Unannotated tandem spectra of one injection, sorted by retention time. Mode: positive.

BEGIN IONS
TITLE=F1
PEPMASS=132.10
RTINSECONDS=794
61.9276 24
62.9293 100
72.9336 75
90.9071 10
103.9581 53
END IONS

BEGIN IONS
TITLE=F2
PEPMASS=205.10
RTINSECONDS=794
79.0530 29
93.0732 53
95.0824 32
121.0819 36
121.1071 48
131.0844 100
133.1061 50
145.1051 53
159.1068 28
159.1211 55
END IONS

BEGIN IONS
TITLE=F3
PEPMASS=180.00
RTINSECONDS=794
73.0246 41
107.0709 100
120.0879 26
136.0775 28
END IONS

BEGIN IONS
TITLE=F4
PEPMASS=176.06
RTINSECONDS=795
134.9288 100
146.1009 52
END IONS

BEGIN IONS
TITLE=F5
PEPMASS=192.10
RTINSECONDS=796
91.0556 100
174.1329 92
END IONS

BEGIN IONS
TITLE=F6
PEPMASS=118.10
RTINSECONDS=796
55.9340 6
58.0651 100
58.8941 1
59.0733 20
59.9302 21
61.9282 8
72.0476 7
72.9380 17
76.9322 24
89.9396 4
END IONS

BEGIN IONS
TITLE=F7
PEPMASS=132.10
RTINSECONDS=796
61.9296 18
62.9290 100
72.9285 12
103.9533 43
END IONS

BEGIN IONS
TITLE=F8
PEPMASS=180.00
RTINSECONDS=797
67.0558 47
108.0830 100
134.0954 67
END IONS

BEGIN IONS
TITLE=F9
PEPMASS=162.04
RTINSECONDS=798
67.0551 9
68.0499 2
70.0641 4
72.0438 7
73.0283 100
116.0689 64
146.0976 7
END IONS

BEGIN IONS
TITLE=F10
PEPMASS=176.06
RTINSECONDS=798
161.1318 100
END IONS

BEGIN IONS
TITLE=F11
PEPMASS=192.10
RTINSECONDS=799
148.0732 100
149.1219 50
END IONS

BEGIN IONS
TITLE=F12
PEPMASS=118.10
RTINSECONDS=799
58.0646 100
58.9980 1
59.0723 31
59.9290 11
61.9260 13
71.9288 1
72.9381 22
76.9309 21
89.9402 9
END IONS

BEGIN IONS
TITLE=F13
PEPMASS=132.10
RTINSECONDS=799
62.9292 100
71.9324 4
73.9383 19
87.9546 12
102.9616 27
103.9494 27
END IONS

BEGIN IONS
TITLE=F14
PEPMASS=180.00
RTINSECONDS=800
56.9671 14
92.0569 18
95.0192 63
139.0034 100
END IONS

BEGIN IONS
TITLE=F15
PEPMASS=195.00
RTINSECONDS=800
65.0375 8
67.0569 6
77.0375 53
93.0346 15
95.0484 90
121.0280 78
123.0811 7
149.0590 45
163.0775 6
167.0712 100
END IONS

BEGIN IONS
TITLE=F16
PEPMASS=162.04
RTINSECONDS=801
70.0646 20
73.0282 100
98.9577 21
106.0668 6
116.0695 54
132.0829 10
134.0686 14
146.0997 14
END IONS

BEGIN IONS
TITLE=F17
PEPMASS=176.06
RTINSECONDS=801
93.9036 100
161.1332 44
END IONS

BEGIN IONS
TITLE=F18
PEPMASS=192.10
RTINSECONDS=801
109.0656 100
END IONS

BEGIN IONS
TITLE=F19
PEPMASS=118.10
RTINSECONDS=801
55.9324 6
58.0650 100
59.0719 27
59.9309 11
61.9267 13
71.9274 5
72.9374 21
76.9309 17
98.9584 5
END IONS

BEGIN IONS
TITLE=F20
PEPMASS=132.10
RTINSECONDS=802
57.9363 3
61.9304 7
62.9283 100
71.9327 11
72.9389 7
88.9347 4
103.9535 47
END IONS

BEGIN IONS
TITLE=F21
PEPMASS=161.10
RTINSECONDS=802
77.0407 31
91.0497 100
105.0675 67
115.0526 28
116.0685 19
117.0728 47
119.0852 38
133.0621 81
133.1109 20
146.0836 32
END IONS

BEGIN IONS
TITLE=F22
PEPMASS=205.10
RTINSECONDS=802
77.0370 11
93.0690 15
119.9749 8
121.0946 14
123.0808 100
128.0671 11
159.1139 13
177.0876 10
187.1373 14
190.0727 26
END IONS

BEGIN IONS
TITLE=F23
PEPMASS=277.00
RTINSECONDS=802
77.0358 38
81.0713 64
119.0846 57
121.0961 38
133.0735 50
133.1093 40
167.1031 45
231.1757 59
235.1694 100
241.1913 61
END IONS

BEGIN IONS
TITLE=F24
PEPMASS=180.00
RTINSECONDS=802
110.1008 45
138.0979 100
END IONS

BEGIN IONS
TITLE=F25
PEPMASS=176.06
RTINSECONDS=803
67.0545 10
92.9019 35
120.0889 13
160.1106 100
END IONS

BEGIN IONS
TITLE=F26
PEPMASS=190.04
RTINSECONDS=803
134.0993 100
END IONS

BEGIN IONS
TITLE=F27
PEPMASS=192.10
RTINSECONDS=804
74.0360 100
END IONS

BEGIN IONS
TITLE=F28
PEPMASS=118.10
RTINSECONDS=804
55.9299 2
58.0649 100
59.0727 35
59.9286 17
61.9268 14
71.9258 5
72.9370 6
76.9335 9
100.9513 3
END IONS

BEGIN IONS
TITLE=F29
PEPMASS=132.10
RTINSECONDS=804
61.9278 38
62.9289 100
87.9506 6
103.9535 10
END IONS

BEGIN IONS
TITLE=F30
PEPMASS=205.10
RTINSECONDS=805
55.0535 7
57.0726 4
86.0318 11
95.0856 9
117.0770 13
118.0688 13
123.0794 100
131.0865 20
133.1024 14
135.1146 7
END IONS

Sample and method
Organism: Mus musculus
Instrument: ABI Sciex 5600 TripleTOF
Material: serum
Treatment: none (chow diet)
Genotype: Ahr knockout (Ahr-/-)
This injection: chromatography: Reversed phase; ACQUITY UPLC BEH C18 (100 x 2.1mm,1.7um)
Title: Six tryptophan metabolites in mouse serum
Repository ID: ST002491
